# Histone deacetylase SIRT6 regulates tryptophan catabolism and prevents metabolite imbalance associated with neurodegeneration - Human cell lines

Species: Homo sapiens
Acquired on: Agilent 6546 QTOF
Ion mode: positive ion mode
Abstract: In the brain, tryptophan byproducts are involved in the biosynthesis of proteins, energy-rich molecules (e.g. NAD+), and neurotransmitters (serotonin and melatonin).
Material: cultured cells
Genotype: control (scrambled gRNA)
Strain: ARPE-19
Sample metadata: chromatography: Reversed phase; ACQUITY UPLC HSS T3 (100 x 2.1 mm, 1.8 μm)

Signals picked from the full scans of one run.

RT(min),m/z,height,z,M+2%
17.28,925.815,1.7e4,1,-
17.28,129.097,1.6e4,-,-
17.28,621.436,1.5e4,-,-
17.28,792.671,1.4e4,1,-
17.28,536.488,1.4e4,-,-
17.28,946.787,1.4e4,1,-
17.28,328.233,1.4e4,-,-
17.30,130.098,3.9e4,-,-
17.30,622.524,2.8e4,1,26
17.30,143.154,2.2e4,-,-
17.30,196.154,2.0e4,-,-
17.32,104.107,5.1e4,-,-
17.32,115.123,5.0e4,-,-
17.32,176.140,3.4e4,-,-
17.32,777.568,1.9e4,1,-
17.34,60.056,1.6e4,-,-
17.34,393.207,1.4e4,-,-
17.36,722.508,1.4e5,1,11
17.38,137.071,2.0e4,-,-
17.40,173.201,3.3e4,-,-
17.40,641.433,2.9e4,2,-
17.40,316.848,1.5e4,-,-
17.40,138.906,1.4e4,-,-
17.42,399.308,1.2e5,1,5
17.42,217.104,5.7e4,1,-
17.42,385.292,5.1e4,1,-
17.42,517.370,4.7e4,1,-
17.42,206.894,3.9e4,-,-
17.42,232.896,3.1e4,-,-
17.42,261.131,2.8e4,-,-
17.42,96.922,2.8e4,-,-
17.42,208.891,2.4e4,-,-
17.42,274.881,2.1e4,-,-
17.42,357.261,2.0e4,-,-
17.42,412.853,1.8e4,-,-
17.42,344.865,1.8e4,-,-
17.42,400.827,1.6e4,-,-
17.42,305.157,1.6e4,-,-
17.42,276.878,1.5e4,-,-
17.42,402.824,1.5e4,-,-
17.42,607.356,1.4e4,-,-
17.44,216.923,1.4e5,-,-
17.44,355.282,8.0e4,-,-
17.44,148.935,7.2e4,-,-
17.44,82.945,6.3e4,-,-
17.44,218.920,5.1e4,-,-
17.44,121.974,4.0e4,-,-
17.44,342.868,3.0e4,-,-
17.44,341.266,3.0e4,1,-
17.44,410.856,2.6e4,-,-
17.44,478.843,2.6e4,-,-
17.44,150.932,2.2e4,-,-
17.44,546.830,2.2e4,-,-
17.44,480.840,1.6e4,-,-
17.44,283.094,1.6e4,-,-
17.46,352.897,5.9e4,-,-
17.46,420.884,5.7e4,-,-
17.46,185.115,4.6e4,-,-
17.46,284.910,4.5e4,-,-
17.46,326.877,2.3e4,-,-
17.46,614.817,2.1e4,-,-
17.46,682.804,2.0e4,-,-
17.46,354.894,1.9e4,-,-
17.46,286.907,1.7e4,-,-
17.46,750.791,1.7e4,-,-
17.46,818.778,1.6e4,-,-
17.46,886.765,1.6e4,-,-
17.46,190.902,1.5e4,-,-
17.46,201.232,1.5e4,-,-
17.49,325.271,6.1e4,1,-
17.49,488.872,5.2e4,-,-
17.49,556.859,4.7e4,-,-
17.49,624.846,4.5e4,-,-
17.49,173.078,4.4e4,-,-
17.49,692.834,3.9e4,-,-
17.49,760.821,3.5e4,-,-
17.49,828.808,3.2e4,-,-
17.49,896.796,3.0e4,-,-
17.49,964.783,2.7e4,-,-
17.49,311.255,1.9e4,-,-
17.49,135.003,1.8e4,-,-
17.49,422.882,1.8e4,-,-
17.49,65.025,1.7e4,-,-
17.49,490.869,1.6e4,-,-
17.49,558.857,1.6e4,-,-
17.49,954.748,1.5e4,-,-
17.49,694.832,1.5e4,-,-
17.49,626.843,1.4e4,-,-
17.51,294.939,1.4e5,1,-
17.51,362.926,1.3e5,1,-
17.51,430.913,1.3e5,-,-
17.51,498.900,1.0e5,-,-
17.51,566.888,8.7e4,-,-
17.51,634.875,8.6e4,-,-
17.51,702.862,7.1e4,-,-
17.51,65.013,6.0e4,-,-
17.51,770.850,5.8e4,-,-
17.51,838.837,5.3e4,-,-
17.51,906.825,4.1e4,-,-
17.51,974.812,3.3e4,-,-
17.51,514.874,2.7e4,-,-
17.51,582.861,2.4e4,-,-
17.51,650.849,2.1e4,-,-
17.51,718.837,2.0e4,-,-
17.51,854.810,1.8e4,-,-
17.51,786.823,1.8e4,-,-
17.51,922.798,1.6e4,-,-
17.51,666.815,1.4e4,-,-
17.53,106.951,9.3e4,-,-
17.53,242.925,8.6e4,-,-
17.53,79.990,7.3e4,-,-
17.53,174.938,3.7e4,-,-
17.53,378.900,3.6e4,-,-
17.53,446.887,3.3e4,-,-
17.53,310.912,3.2e4,-,-
17.53,385.271,2.0e4,-,-
17.53,162.907,2.0e4,-,-
17.53,436.858,1.6e4,-,-
17.53,368.871,1.5e4,-,-
17.53,504.846,1.4e4,-,-
17.53,708.808,1.4e4,-,-
17.55,284.331,7.9e4,1,-
17.55,165.114,3.8e4,-,-
17.55,194.154,3.5e4,-,-
17.55,258.279,2.5e4,-,-
17.55,113.107,1.7e4,-,-
17.55,108.081,1.6e4,-,-
17.55,210.149,1.5e4,-,-
17.57,177.135,1.0e5,-,-
17.57,59.060,9.9e4,-,-
17.57,312.362,9.0e4,1,-
17.57,257.147,8.8e4,-,-
17.57,176.139,5.9e4,1,-
17.57,141.113,5.8e4,-,-
17.57,131.037,5.0e4,-,-
17.57,931.526,4.1e4,1,22
17.57,157.108,3.3e4,-,-
17.57,798.508,2.9e4,1,-
17.57,298.346,2.8e4,-,-
17.57,460.293,2.6e4,-,-
17.57,174.018,2.5e4,-,-
17.57,113.071,2.2e4,-,-
17.57,851.464,2.0e4,1,-
17.57,526.281,1.6e4,-,-
17.59,680.479,1.3e5,1,12
17.59,408.368,1.0e5,1,-
17.59,452.394,8.8e4,1,-
17.59,496.420,8.8e4,1,-
17.59,394.352,7.5e4,1,-
17.59,663.453,7.4e4,1,13
17.59,482.404,7.2e4,1,-
17.59,438.378,7.0e4,1,-
17.59,526.431,6.3e4,1,-
17.59,364.342,5.4e4,1,-
17.59,139.050,5.0e4,-,-
17.59,584.472,4.6e4,1,-
17.59,570.457,4.5e4,1,-
17.59,380.336,4.0e4,1,-
17.59,468.389,4.0e4,1,-
17.59,720.553,3.9e4,1,-
17.59,802.513,3.4e4,1,20
17.59,905.593,3.3e4,1,-
17.59,350.326,3.3e4,1,-
17.59,614.483,3.0e4,1,-
17.59,628.498,2.6e4,1,-
17.59,253.141,2.0e4,-,-
17.59,824.527,1.8e4,1,-
17.59,162.113,1.7e4,-,-
17.59,857.662,1.6e4,1,-
17.59,336.310,1.5e4,-,-
17.61,540.446,6.5e4,1,-
17.61,194.117,4.7e4,-,-
17.61,424.362,3.6e4,-,-
17.61,556.441,2.4e4,1,-
17.61,658.509,2.0e4,1,-
17.61,195.122,2.0e4,-,-
17.61,600.467,1.6e4,-,-
17.61,672.525,1.6e4,1,-
17.61,265.962,1.4e4,-,-
17.63,931.735,4.7e4,1,31
17.63,512.415,3.5e4,1,-
17.63,905.719,3.4e4,1,24
17.63,116.107,3.1e4,-,-
17.63,957.750,2.0e4,1,37
17.63,368.425,1.5e4,-,-
17.65,272.258,4.6e4,-,-
17.65,890.749,3.8e4,1,-
17.65,294.240,2.5e4,-,-
17.65,826.458,1.8e4,1,-
17.65,196.154,1.6e4,-,-
17.65,638.955,1.5e4,2,-
17.67,145.985,4.1e4,-,-
17.67,533.382,3.0e4,1,-
17.67,120.066,1.4e4,-,-
17.69,804.477,4.9e4,1,-
17.69,725.508,4.4e4,1,-
17.69,754.462,1.9e4,1,-
17.69,856.503,1.9e4,1,-
17.69,828.473,1.6e4,-,-
17.71,103.956,8.2e4,-,-
17.71,173.201,4.7e4,-,-
17.71,504.359,3.7e4,1,-
17.71,829.481,3.4e4,1,22
17.71,806.492,3.3e4,1,-
17.71,123.092,2.6e4,-,-
17.71,519.178,1.9e4,-,-
17.71,862.554,1.9e4,1,-
17.71,780.478,1.5e4,1,-
17.71,803.466,1.4e4,-,-
17.74,812.540,1.3e5,1,16
17.74,148.061,1.2e5,1,-
17.74,239.106,1.1e5,1,-
17.74,909.545,9.7e4,1,18
17.74,782.495,7.8e4,1,-
17.74,147.076,7.6e4,-,-
17.74,904.589,5.5e4,-,-
17.74,261.088,5.0e4,-,-
17.74,834.522,4.5e4,1,-
17.74,105.954,3.8e4,-,-
17.74,788.542,2.9e4,1,-
17.74,758.495,2.3e4,1,-
17.74,836.539,2.1e4,1,-
17.74,746.567,1.9e4,1,-
17.74,690.506,1.8e4,1,-
17.74,718.536,1.8e4,-,-
17.74,352.055,1.6e4,-,-
17.74,881.512,1.6e4,-,-
17.74,855.497,1.5e4,-,-
17.76,503.205,1.0e5,1,13
17.76,784.511,6.7e4,1,-
17.76,330.073,5.3e4,-,-
17.76,840.573,3.4e4,1,22
17.76,689.558,3.4e4,1,-
17.76,835.665,3.2e4,1,25
17.76,732.480,3.1e4,1,27
17.76,887.562,3.0e4,1,-
17.76,716.521,2.8e4,1,-
17.76,780.550,2.4e4,1,-
17.76,859.529,2.1e4,1,-
17.76,703.537,2.0e4,1,-
17.76,760.509,2.0e4,1,-
17.76,754.534,2.0e4,1,-
17.76,742.537,2.0e4,1,-
17.76,627.533,1.9e4,1,-
17.76,814.686,1.8e4,-,-
17.76,762.526,1.8e4,-,-
17.76,481.286,1.8e4,-,-
17.76,222.954,1.7e4,-,-
17.76,810.523,1.6e4,1,-
17.78,487.231,9.5e4,1,-
17.78,687.543,2.2e4,1,-
17.78,547.231,1.6e4,-,-
17.80,100.112,5.6e4,-,-
17.80,182.962,4.6e4,1,-
17.80,280.092,4.1e4,-,-
17.80,265.111,2.7e4,-,-
17.82,258.110,3.8e4,-,-
17.82,158.165,2.3e4,-,-
17.82,354.932,1.4e4,-,-
17.84,510.307,7.3e4,1,-
17.84,813.683,3.9e4,-,-
17.84,758.569,2.7e4,-,-
17.84,488.324,1.9e4,-,-
17.84,732.552,1.7e4,1,-
17.86,465.248,5.9e4,1,-
17.86,380.209,5.7e4,1,37
17.86,284.911,4.2e4,-,-
17.86,423.742,3.7e4,2,-
17.86,211.946,3.5e4,-,-
17.86,938.449,3.1e4,2,-
17.86,535.606,1.9e4,-,-
17.86,444.256,1.8e4,2,-
17.86,472.245,1.7e4,2,-
17.88,291.889,1.1e5,-,-
17.88,174.957,9.1e4,-,-
17.88,293.885,8.9e4,-,-
17.88,332.916,8.0e4,-,-
17.88,334.911,7.2e4,-,-
17.88,176.953,6.2e4,-,-
17.88,74.033,6.0e4,-,-
17.88,53.018,4.6e4,-,-
17.88,202.996,4.3e4,-,-
17.88,295.881,3.0e4,-,-
17.88,324.883,2.8e4,-,-
17.88,322.887,2.8e4,-,-
17.88,336.908,2.7e4,-,-
17.88,228.007,2.5e4,-,-
17.88,72.990,2.2e4,-,-
17.88,223.997,2.1e4,-,-
17.88,257.939,2.0e4,-,-
17.88,204.992,1.8e4,-,-
17.88,829.864,1.7e4,2,-
17.88,103.962,1.7e4,-,-
17.88,169.046,1.6e4,-,-
17.88,213.942,1.5e4,-,-
17.88,82.537,1.5e4,-,-
17.88,215.983,1.5e4,-,-
17.88,326.879,1.5e4,-,-
17.90,112.519,1.1e5,-,-
17.90,98.961,1.1e5,-,-
17.90,101.965,9.6e4,-,-
17.90,71.990,7.6e4,-,-
17.90,226.012,6.5e4,-,-
17.90,138.980,5.9e4,-,-
17.90,126.960,5.6e4,-,-
17.90,74.531,5.5e4,-,-
17.90,100.957,4.4e4,-,-
17.90,93.005,4.2e4,-,-
17.90,126.968,3.8e4,-,-
17.90,147.952,3.7e4,-,-
17.90,114.017,3.7e4,-,-
17.90,144.957,3.4e4,-,-
17.90,94.045,3.3e4,-,-
17.90,71.492,2.6e4,-,-
17.90,99.512,2.4e4,-,-
17.90,139.988,2.1e4,-,-
17.90,70.495,2.0e4,-,-
17.90,115.964,1.8e4,-,-
17.90,843.878,1.8e4,2,-
17.90,185.998,1.7e4,-,-
17.90,113.518,1.7e4,-,-
17.90,97.953,1.6e4,-,-
17.90,424.741,1.6e4,-,-
17.90,866.879,1.4e4,2,-
17.90,256.916,1.4e4,-,-
17.92,815.920,1.3e5,2,-
17.92,952.463,3.6e4,2,-
17.92,288.892,1.9e4,-,-
17.92,286.906,1.8e4,-,-
17.92,178.949,1.6e4,-,-
17.92,133.930,1.6e4,-,-
17.92,273.917,1.6e4,-,-
17.92,128.963,1.4e4,-,-
17.94,110.008,1.1e5,1,-
17.94,745.364,3.1e4,2,-
17.94,544.282,2.6e4,3,-
17.94,534.939,2.6e4,3,-
17.94,829.929,1.9e4,2,-
17.94,837.915,1.9e4,2,-
17.97,195.993,8.6e4,1,-
17.97,171.959,4.7e4,-,-
17.97,154.967,4.6e4,-,-
17.97,109.522,4.5e4,-,-
17.97,84.960,3.2e4,-,-
17.97,110.509,1.7e4,-,-
17.97,173.957,1.5e4,-,-
17.97,560.279,1.5e4,3,-
17.97,80.941,1.4e4,-,-
17.99,82.022,7.0e4,-,-
17.99,102.034,6.2e4,-,-
17.99,806.933,5.1e4,2,-
17.99,792.918,3.9e4,2,-
17.99,87.510,3.5e4,-,-
17.99,83.517,2.9e4,-,-
17.99,68.495,2.6e4,-,-
17.99,814.422,2.6e4,2,-
17.99,800.406,2.2e4,2,-
17.99,554.333,2.2e4,-,-
17.99,130.522,1.7e4,-,-
17.99,943.478,1.6e4,2,-
17.99,736.377,1.6e4,2,-
18.01,531.257,5.3e4,1,-
18.01,801.942,4.7e4,2,-
18.01,430.322,1.9e4,-,-
18.01,534.963,1.7e4,3,-
18.01,700.401,1.5e4,2,-
18.01,547.230,1.4e4,-,-
18.03,811.953,7.7e4,2,-
18.03,184.073,7.3e4,-,-
18.03,708.399,6.6e4,2,-
18.03,947.452,4.7e4,2,-
18.03,938.465,3.0e4,2,-
18.03,891.971,2.4e4,2,-
18.03,789.466,2.4e4,-,-
18.03,800.950,2.0e4,-,-
18.03,541.638,1.8e4,3,-
18.03,820.957,1.7e4,2,-
18.03,945.952,1.6e4,-,-
18.05,892.980,6.9e4,2,-
18.05,882.967,3.7e4,2,-
18.05,924.502,3.4e4,2,-
18.05,890.965,2.0e4,2,-
18.07,366.139,1.2e5,-,-
18.07,787.960,1.0e5,1,9
18.07,994.519,2.4e4,2,-
18.07,588.980,2.3e4,3,-
18.07,204.087,2.0e4,-,-
18.07,631.971,1.9e4,3,-
18.07,809.939,1.5e4,2,-
18.07,705.026,1.5e4,-,-
18.07,569.218,1.4e4,-,-
18.09,773.944,7.4e4,2,-
18.09,890.655,3.3e4,-,-
18.09,930.984,3.2e4,2,-
18.09,595.656,2.1e4,3,-
18.09,865.441,2.1e4,2,-
18.09,509.275,2.0e4,-,-
18.09,639.223,1.9e4,-,-
18.09,910.988,1.9e4,2,-
18.09,801.972,1.6e4,2,-
